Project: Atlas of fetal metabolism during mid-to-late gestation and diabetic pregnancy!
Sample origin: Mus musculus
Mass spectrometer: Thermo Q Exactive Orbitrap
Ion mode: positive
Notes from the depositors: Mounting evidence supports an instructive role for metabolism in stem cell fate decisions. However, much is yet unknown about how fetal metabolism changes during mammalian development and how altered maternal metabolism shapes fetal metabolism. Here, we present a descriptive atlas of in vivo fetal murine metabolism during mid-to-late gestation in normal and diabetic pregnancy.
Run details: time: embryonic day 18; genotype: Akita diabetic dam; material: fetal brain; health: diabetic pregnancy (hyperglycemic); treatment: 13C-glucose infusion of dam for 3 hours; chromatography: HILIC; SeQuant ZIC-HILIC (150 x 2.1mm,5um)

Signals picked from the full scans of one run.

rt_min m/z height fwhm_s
10.47 224.978 1.8e4 17
10.47 198.942 1.7e4 20
10.47 183.964 1.5e4 17
10.47 158.912 1.2e4 14
10.47 193.987 9.5e3 14
10.47 450.017 6.7e3 24
10.53 104.100 3.2e4 17
10.53 338.028 1.5e4 17
10.53 277.031 9.9e3 18
10.59 104.078 6.0e4 27
10.59 104.095 5.0e4 37
10.59 117.102 3.2e4 31
10.59 626.900 1.6e4 24
10.59 529.984 1.2e4 41
10.59 294.057 8.6e3 18
10.65 523.969 9.4e4 24
10.65 506.956 9.1e4 24
10.65 466.011 7.8e4 24
10.65 506.941 5.7e4 24
10.65 104.092 2.7e4 40
10.65 104.135 2.5e4 24
10.65 528.938 2.0e4 27
10.65 604.918 1.7e4 24
10.65 152.055 1.5e4 24
10.65 507.026 1.4e4 24
10.65 487.993 1.3e4 27
10.65 522.929 9.2e3 13
10.65 561.966 8.2e3 13
10.65 338.340 8.1e3 58
10.65 264.158 7.5e3 17
10.71 484.973 1.6e5 24
10.71 547.969 1.4e5 24
10.71 212.067 1.3e5 20
10.71 211.063 1.2e5 20
10.71 265.110 6.4e4 37
10.71 213.070 6.2e4 20
10.71 564.995 3.5e4 24
10.71 212.052 3.2e4 27
10.71 214.073 2.9e4 20
10.71 205.129 2.7e4 27
